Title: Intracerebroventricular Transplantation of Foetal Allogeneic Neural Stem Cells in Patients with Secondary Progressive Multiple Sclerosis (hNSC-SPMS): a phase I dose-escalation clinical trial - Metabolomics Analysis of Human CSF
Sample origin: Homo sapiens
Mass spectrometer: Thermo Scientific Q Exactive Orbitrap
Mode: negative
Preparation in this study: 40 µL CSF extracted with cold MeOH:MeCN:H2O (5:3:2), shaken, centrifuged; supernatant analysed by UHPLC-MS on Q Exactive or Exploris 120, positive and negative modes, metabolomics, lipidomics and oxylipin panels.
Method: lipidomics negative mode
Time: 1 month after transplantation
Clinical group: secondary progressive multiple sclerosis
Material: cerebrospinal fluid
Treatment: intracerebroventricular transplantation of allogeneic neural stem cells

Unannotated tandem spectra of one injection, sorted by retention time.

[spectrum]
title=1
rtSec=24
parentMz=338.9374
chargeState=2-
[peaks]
- 50.0077,4
- 60.4737,4
- 65.1663,4
- 85.0200,4
- 86.9044,4
- 92.9267,100
- 116.9713,21
- 154.5271,5
- 274.7129,4

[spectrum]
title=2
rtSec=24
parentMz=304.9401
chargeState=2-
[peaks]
- 59.0124,100
- 116.9712,9
- 141.0158,72
- 222.9364,3
- 223.0280,2

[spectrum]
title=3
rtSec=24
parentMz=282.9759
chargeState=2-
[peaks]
- 59.0124,72
- 63.2549,6
- 66.0500,8
- 88.6339,6
- 94.9236,41
- 95.2323,9
- 101.7852,7
- 102.2576,8
- 102.8290,7
- 104.3361,8
- 118.9682,100
- 167.1005,7
- 200.8896,9
- 201.0248,50
- 221.8287,7
- 223.0283,54

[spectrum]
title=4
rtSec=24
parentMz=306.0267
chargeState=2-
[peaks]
- 51.5988,5
- 57.1414,5
- 59.0124,100
- 60.0157,25
- 64.8957,8
- 68.9522,6
- 82.3515,6
- 103.7349,7
- 126.7685,6
- 141.0159,40
- 142.0195,35
- 159.6596,7
- 163.1247,7
- 218.6485,6

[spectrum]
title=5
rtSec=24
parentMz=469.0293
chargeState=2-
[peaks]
- 54.8278,1
- 58.3536,2
- 58.9398,1
- 59.0124,36
- 59.3983,1
- 66.8072,1
- 81.2636,2
- 83.9564,1
- 90.6949,1
- 91.4235,1
- 97.0766,1
- 116.9713,10
- 141.0158,100
- 222.9361,17
- 223.0193,4
- 246.9815,2
- 304.9393,3

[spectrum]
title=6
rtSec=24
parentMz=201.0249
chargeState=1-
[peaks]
- 59.0124,100
- 94.9238,5
- 118.9683,11
- 157.0348,5
- 159.0141,7
- 201.0245,10

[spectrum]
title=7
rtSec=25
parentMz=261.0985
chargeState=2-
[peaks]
- 65.6712,5
- 103.1531,6
- 111.8667,6
- 128.2637,6
- 150.9877,100
- 243.0881,26
- 261.0982,81
- 276.9470,7

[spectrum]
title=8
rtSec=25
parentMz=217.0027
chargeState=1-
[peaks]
- 59.0124,100
- 99.9673,4
- 110.8671,4
- 132.9816,5
- 163.0876,4
- 174.9915,36
- 213.7884,4
- 217.0038,10

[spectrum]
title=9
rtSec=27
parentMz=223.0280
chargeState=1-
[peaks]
- 59.0124,51
- 59.9659,1
- 74.9892,3
- 93.0000,3
- 116.9711,1
- 141.0158,17
- 149.0087,3
- 206.9961,2
- 223.0281,100

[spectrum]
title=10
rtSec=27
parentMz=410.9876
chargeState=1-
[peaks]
- 59.0124,39
- 141.0161,58
- 144.0010,12
- 225.8526,12
- 246.9815,100
- 272.9635,14
- 332.7791,14
- 401.8185,13

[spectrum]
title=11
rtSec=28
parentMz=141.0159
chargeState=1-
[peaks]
- 59.0124,100

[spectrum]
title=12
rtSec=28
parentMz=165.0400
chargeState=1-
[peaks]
- 74.9893,5
- 91.0206,4
- 92.9999,7
- 149.0085,100
- 150.0081,2
- 165.0399,15

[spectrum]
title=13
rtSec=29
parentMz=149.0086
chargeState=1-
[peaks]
- 61.9669,1
- 65.0130,2
- 65.9970,2
- 74.9893,5
- 84.0440,1
- 91.0288,2
- 93.0000,7
- 105.0445,1
- 131.0604,2
- 149.0085,100

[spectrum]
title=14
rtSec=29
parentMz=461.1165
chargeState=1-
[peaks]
- 89.0414,86
- 229.1741,5
- 281.0173,23
- 282.9949,8
- 318.3119,4
- 339.0041,14
- 355.0333,8
- 371.0665,100
- 445.0854,10

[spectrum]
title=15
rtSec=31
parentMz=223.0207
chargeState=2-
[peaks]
- 59.0124,100
- 74.9893,19
- 92.9999,18
- 141.0158,34
- 149.0085,16
- 163.7835,2
- 206.9967,9
- 241.0380,12

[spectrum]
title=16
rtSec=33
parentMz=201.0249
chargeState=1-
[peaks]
- 59.0124,100
- 59.0592,1
- 157.0348,5
- 159.0139,7
- 201.0249,13

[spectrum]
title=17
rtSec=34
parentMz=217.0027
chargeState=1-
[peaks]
- 59.0124,100
- 62.9755,2
- 132.9807,4
- 174.9915,41
- 205.8176,3
- 217.0024,19

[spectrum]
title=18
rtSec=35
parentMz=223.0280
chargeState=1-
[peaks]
- 59.0124,8
- 74.9893,3
- 92.9998,4
- 141.0155,3
- 149.0083,3
- 206.9958,2
- 223.0280,100

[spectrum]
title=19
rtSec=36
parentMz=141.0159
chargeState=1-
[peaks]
- 59.0124,100

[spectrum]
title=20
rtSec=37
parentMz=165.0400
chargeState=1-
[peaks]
- 74.9893,5
- 91.0206,4
- 93.0000,7
- 149.0085,100
- 150.0080,2
- 165.0399,16

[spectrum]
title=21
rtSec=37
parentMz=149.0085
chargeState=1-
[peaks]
- 65.0131,5
- 65.9970,6
- 66.0336,3
- 74.9893,5
- 80.0488,3
- 91.0287,3
- 92.9997,5
- 131.0605,4
- 149.0085,100

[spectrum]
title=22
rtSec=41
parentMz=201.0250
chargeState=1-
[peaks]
- 59.0124,100
- 157.0347,6
- 159.0136,6
- 201.0249,12

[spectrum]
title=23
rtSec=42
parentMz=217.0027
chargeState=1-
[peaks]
- 59.0124,100
- 127.1169,2
- 174.9916,41
- 217.0027,15

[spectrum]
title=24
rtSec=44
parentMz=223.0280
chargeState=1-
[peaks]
- 59.0124,4
- 63.9556,1
- 74.9894,2
- 92.9999,4
- 119.8535,1
- 141.0160,1
- 149.0087,3
- 206.9966,2
- 223.0280,100

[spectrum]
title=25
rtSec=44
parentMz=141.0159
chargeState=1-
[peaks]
- 59.0124,100

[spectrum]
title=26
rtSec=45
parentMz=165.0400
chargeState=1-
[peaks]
- 74.9894,5
- 91.0207,4
- 92.9999,6
- 138.0552,1
- 149.0085,100
- 150.0082,1
- 165.0399,18

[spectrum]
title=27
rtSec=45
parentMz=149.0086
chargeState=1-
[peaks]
- 65.0131,10
- 65.9971,11
- 73.0282,4
- 73.0361,4
- 74.9893,4
- 89.9486,5
- 91.0286,5
- 93.0005,5
- 107.0609,5
- 116.0631,5
- 131.0610,10
- 149.0085,100

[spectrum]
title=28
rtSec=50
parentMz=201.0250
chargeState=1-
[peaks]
- 59.0124,100
- 157.0347,5
- 159.0141,6
- 201.0251,12

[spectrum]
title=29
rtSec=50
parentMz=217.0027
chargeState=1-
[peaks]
- 56.9907,2
- 59.0124,100
- 132.9806,3
- 135.0687,2
- 174.9915,40
- 217.0025,16

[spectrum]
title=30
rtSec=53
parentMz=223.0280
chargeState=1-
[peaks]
- 59.0123,1
- 63.0273,1
- 74.9892,4
- 93.0001,5
- 149.0083,3
- 196.0313,1
- 206.9960,2
- 223.0280,100

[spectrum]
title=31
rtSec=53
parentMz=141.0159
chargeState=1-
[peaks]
- 59.0124,100

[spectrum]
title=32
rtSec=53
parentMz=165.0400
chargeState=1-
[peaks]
- 74.9895,6
- 91.0207,5
- 93.0000,7
- 138.0551,2
- 149.0085,100
- 150.0080,2
- 165.0400,16

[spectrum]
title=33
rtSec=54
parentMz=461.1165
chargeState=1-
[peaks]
- 52.0423,4
- 89.0414,80
- 93.0870,5
- 241.2169,4
- 281.0163,27
- 282.9977,6
- 339.0028,13
- 371.0664,100
- 375.0192,5
- 445.0847,10

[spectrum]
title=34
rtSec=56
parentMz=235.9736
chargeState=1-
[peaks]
- 59.0124,100
- 60.9802,3
- 144.1489,4
- 191.9827,5

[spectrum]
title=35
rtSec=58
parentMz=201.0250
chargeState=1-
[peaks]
- 59.0124,100
- 157.0347,5
- 159.0138,5
- 201.0249,13

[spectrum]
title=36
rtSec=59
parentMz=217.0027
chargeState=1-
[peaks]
- 59.0124,100
- 68.0660,1
- 84.9218,2
- 92.8569,2
- 118.1487,1
- 133.0622,2
- 153.0520,2
- 174.9916,35
- 217.0028,15

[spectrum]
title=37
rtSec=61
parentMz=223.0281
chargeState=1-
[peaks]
- 59.0123,2
- 74.9892,4
- 92.9997,4
- 134.0735,1
- 149.0091,3
- 206.9964,2
- 216.2380,1
- 216.8029,1
- 223.0280,100

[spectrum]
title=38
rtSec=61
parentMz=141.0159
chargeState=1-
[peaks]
- 59.0124,100

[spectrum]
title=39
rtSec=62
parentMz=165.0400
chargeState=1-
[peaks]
- 74.9893,5
- 91.0207,6
- 93.0000,7
- 107.0600,1
- 110.9478,1
- 138.0561,2
- 149.0085,100
- 150.0079,1
- 165.0400,19

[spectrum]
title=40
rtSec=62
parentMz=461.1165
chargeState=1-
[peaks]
- 89.0414,95
- 281.0157,23
- 282.9986,7
- 339.0033,15
- 371.0657,100
- 415.2155,5
- 445.0852,8

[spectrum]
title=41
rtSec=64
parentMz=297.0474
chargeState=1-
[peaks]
- 56.9327,10
- 65.9902,10
- 149.0085,82
- 202.7756,13
- 264.9854,64
- 281.0165,22
- 297.0466,100

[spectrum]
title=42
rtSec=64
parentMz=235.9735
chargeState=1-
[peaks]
- 59.0124,100
- 66.0163,3
- 100.0990,3
- 191.1225,3
- 191.9835,4

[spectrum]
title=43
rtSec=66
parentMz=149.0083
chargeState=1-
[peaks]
- 65.0130,12
- 65.9971,19
- 67.0288,4
- 73.0275,5
- 83.0635,6
- 84.0439,5
- 91.0288,9
- 105.0448,6
- 107.0607,7
- 131.0601,9
- 149.0085,100

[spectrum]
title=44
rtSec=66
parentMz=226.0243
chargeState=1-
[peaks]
- 74.9892,2
- 92.9998,3
- 150.0079,4
- 194.0906,2
- 209.9948,3
- 226.0256,100

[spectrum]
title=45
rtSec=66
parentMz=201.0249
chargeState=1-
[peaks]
- 59.0124,100
- 157.0348,5
- 159.0139,6
- 201.0248,12

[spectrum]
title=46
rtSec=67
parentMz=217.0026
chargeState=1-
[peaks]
- 59.0124,100
- 62.9357,1
- 80.9443,1
- 113.9764,1
- 132.9810,3
- 153.1908,2
- 174.9916,39
- 217.0023,17

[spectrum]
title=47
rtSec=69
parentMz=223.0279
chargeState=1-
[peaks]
- 74.9892,5
- 92.9999,3
- 149.0084,4
- 169.0457,1
- 206.9965,2
- 223.0279,100

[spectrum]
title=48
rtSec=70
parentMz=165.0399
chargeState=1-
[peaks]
- 73.0101,1
- 74.9894,5
- 91.0207,3
- 93.0000,6
- 149.0085,100
- 150.0099,2
- 165.0401,14

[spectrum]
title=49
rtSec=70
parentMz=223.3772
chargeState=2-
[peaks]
- 74.9893,100
- 92.9998,35
- 149.0086,51
- 206.9967,43
- 241.0386,26

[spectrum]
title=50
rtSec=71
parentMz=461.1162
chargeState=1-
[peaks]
- 75.9043,4
- 89.0414,85
- 281.0163,30
- 282.9932,6
- 339.0039,16
- 355.0333,7
- 371.0661,100
- 445.0842,12

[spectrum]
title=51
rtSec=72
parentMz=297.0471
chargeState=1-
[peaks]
- 57.8897,8
- 66.8942,6
- 72.8966,9
- 149.0084,65
- 264.9847,29
- 281.0160,27
- 297.0471,100
